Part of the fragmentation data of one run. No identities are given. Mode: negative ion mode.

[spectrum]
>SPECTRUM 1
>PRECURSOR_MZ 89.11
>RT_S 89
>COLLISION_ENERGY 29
m/z,INTENSITY
74.75,1
76.99,1
88.77,100

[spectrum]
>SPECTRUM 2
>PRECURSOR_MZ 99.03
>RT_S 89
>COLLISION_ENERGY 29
m/z,INTENSITY
54.74,100

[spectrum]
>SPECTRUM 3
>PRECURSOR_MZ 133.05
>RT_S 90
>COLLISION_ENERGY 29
m/z,INTENSITY
114.90,2
132.91,100

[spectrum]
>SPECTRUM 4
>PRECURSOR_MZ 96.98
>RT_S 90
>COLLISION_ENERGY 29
m/z,INTENSITY
52.79,2
96.67,100

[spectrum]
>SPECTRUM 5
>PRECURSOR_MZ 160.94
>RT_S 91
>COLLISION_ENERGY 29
m/z,INTENSITY
58.72,2
70.82,3
72.85,7
82.77,3
84.75,3
88.86,8
96.85,5
100.81,22
112.82,10
114.91,2
116.80,100
130.88,18
132.76,13
142.96,8
160.85,10

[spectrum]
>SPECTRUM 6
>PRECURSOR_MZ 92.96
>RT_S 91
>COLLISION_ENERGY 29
m/z,INTENSITY
60.94,1
62.96,1
71.89,1
73.73,1
92.69,100

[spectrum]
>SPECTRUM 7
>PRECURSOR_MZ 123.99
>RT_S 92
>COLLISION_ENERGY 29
m/z,INTENSITY
61.64,100
78.92,15
79.57,68
92.82,3
103.78,4
104.81,10
105.93,2
123.74,27

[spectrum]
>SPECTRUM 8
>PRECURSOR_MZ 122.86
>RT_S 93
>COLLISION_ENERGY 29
m/z,INTENSITY
58.66,3
59.73,3
60.93,1
77.86,11
88.95,1
93.93,2
95.01,2
103.12,1
103.81,3
104.85,6
122.80,100

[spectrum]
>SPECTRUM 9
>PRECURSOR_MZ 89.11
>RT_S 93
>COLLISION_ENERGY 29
m/z,INTENSITY
58.93,1
74.89,1
88.77,100

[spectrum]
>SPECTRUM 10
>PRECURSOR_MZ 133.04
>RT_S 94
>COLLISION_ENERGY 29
m/z,INTENSITY
114.81,2
132.91,100

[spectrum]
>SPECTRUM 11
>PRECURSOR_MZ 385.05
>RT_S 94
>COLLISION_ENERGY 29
m/z,INTENSITY
222.90,100

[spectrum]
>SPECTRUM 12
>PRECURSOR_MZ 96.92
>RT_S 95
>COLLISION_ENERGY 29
m/z,INTENSITY
52.73,2
96.74,100

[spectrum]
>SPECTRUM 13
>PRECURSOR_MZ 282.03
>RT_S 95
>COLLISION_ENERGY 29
m/z,INTENSITY
132.94,4
149.97,100
150.91,6

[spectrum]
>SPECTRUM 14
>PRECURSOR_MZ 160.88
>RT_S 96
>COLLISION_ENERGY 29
m/z,INTENSITY
58.83,3
72.77,7
82.90,2
88.62,5
96.84,4
98.87,7
100.76,17
112.74,8
114.79,3
116.77,100
128.66,2
129.78,3
130.86,22
132.83,15
142.49,4
143.11,5
161.03,17

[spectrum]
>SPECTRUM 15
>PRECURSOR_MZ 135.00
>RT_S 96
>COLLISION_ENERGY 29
m/z,INTENSITY
91.90,1
106.95,1
115.01,1
134.79,100

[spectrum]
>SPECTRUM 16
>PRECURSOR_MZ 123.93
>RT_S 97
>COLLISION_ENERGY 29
m/z,INTENSITY
61.63,100
79.57,73
91.87,3
103.75,5
104.79,11
105.81,3
123.85,19

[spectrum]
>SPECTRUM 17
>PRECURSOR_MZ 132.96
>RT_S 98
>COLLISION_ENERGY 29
m/z,INTENSITY
114.85,2
132.96,100

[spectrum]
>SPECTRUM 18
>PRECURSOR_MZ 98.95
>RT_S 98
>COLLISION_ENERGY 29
m/z,INTENSITY
54.74,3
98.75,100

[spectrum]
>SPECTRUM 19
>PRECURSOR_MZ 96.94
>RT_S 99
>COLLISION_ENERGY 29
m/z,INTENSITY
52.75,2
96.68,100

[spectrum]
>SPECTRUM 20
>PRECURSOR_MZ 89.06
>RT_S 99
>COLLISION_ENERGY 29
m/z,INTENSITY
70.92,1
75.87,1
88.76,100

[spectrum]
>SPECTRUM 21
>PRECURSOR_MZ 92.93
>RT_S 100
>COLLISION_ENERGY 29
m/z,INTENSITY
60.95,1
92.73,100

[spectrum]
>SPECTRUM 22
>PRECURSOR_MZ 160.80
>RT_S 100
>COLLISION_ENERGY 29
m/z,INTENSITY
58.77,4
70.78,3
72.82,8
84.85,3
88.88,7
96.82,6
98.78,4
100.82,27
102.89,3
112.75,13
114.83,3
116.65,100
130.06,4
130.90,21
132.80,21
142.12,2
142.99,10
160.93,8

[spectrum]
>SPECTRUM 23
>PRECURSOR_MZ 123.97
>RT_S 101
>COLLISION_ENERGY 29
m/z,INTENSITY
61.67,100
79.56,75
91.80,3
92.94,2
103.98,2
104.71,8
123.81,22

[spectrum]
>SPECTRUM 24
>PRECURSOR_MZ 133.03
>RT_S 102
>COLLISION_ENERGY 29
m/z,INTENSITY
114.75,3
132.91,100

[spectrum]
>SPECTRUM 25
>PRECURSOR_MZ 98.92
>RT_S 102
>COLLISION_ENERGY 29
m/z,INTENSITY
54.75,3
98.66,100

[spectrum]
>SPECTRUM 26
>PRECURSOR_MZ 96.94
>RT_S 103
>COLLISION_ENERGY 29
m/z,INTENSITY
52.79,2
96.69,100

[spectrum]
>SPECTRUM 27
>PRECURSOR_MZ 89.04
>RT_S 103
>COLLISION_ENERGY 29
m/z,INTENSITY
58.99,1
85.86,1
88.74,100

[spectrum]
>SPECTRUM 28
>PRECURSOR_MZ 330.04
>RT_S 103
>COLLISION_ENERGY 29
m/z,INTENSITY
312.09,100
313.13,4

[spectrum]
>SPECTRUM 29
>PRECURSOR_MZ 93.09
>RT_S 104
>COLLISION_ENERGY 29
m/z,INTENSITY
60.89,1
92.75,100

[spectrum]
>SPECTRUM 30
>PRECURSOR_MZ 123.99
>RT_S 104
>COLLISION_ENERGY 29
m/z,INTENSITY
61.70,100
79.60,86
103.82,5
104.87,11
123.85,26

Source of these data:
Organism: Nicotiana tabacum
Run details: strain: White Burley; material: leaf; method: LC-MS negative ion mode, Thermo LTQ
Title: M-CMV infected Nicotiana tabacum
